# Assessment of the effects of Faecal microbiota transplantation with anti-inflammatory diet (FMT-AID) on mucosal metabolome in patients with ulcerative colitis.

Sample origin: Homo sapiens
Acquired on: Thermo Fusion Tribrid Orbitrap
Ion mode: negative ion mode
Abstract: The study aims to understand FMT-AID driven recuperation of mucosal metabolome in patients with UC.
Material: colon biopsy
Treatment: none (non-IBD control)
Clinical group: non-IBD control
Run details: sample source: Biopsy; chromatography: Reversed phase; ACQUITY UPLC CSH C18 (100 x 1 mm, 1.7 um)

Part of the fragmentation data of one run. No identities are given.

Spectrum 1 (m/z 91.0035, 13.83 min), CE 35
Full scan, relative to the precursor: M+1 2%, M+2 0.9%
>25%:
51.971; 57.515; 61.232; 65.225; 74.941

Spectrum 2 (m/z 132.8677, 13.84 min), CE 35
>25%:
132.867
5-25%:
96.969; 100.933; 115.920
<5%:
65.945; 78.958; 99.925

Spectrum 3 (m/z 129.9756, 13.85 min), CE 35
>25%:
61.988; 88.040
5-25%:
50.516; 52.365; 52.672; 59.795; 83.869; 98.483; 110.346; 127.590

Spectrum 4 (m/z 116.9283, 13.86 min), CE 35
>25%:
99.925; 116.928
<5%:
73.029; 100.925

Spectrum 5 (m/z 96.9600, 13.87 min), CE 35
>25%:
78.958; 79.957; 96.959
<5%:
71.079

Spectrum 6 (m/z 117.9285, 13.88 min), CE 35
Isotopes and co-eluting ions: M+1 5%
>25%:
100.925; 117.928
5-25%:
53.118; 85.856; 95.507; 116.269; 117.932

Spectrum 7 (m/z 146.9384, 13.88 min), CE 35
>25%:
61.988
5-25%:
102.931
<5%:
50.468; 51.266; 58.770; 71.630; 72.654; 85.864; 95.453; 128.185

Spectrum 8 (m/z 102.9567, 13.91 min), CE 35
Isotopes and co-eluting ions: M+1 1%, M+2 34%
>25%:
51.404; 66.590; 88.936; 95.534

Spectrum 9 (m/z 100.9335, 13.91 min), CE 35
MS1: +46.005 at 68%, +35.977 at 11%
>25%:
52.340; 52.351; 52.580; 67.863; 85.198; 95.396; 96.924

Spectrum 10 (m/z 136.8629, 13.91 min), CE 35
>25%:
93.034; 136.862
5-25%:
50.783; 84.799; 95.327; 125.627; 131.202

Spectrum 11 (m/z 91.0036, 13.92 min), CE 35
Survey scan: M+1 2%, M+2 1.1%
>25%:
51.362; 51.690; 60.797; 62.698; 63.281; 69.651; 75.766; 75.810; 78.520; 85.755

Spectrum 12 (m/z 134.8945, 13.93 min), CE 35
>25%:
92.025; 99.925; 134.894

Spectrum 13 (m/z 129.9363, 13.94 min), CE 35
>25%:
61.988
5-25%:
50.924; 64.930; 88.040; 94.013

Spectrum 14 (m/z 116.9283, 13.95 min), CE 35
>25%:
99.925; 116.928
5-25%:
73.029

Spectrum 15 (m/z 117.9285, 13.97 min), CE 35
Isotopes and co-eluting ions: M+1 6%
>25%:
100.925; 117.928
5-25%:
74.951; 111.990

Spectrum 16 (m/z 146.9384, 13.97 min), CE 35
>25%:
61.988
5-25%:
90.972; 102.931
<5%:
58.907

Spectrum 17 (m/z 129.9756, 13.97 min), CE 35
>25%:
61.988; 88.040
5-25%:
63.925; 127.096

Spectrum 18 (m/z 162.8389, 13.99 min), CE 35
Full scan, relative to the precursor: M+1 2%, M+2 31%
>25%:
162.838
5-25%:
51.012; 82.064; 84.888; 111.023; 113.062; 119.049; 145.890

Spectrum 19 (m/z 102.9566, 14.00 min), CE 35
>25%:
66.639; 75.373

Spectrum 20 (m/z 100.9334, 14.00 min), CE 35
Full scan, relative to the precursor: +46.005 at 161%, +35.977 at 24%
>25%:
53.879; 55.465; 62.257; 69.795; 69.842; 77.968; 90.361; 96.252
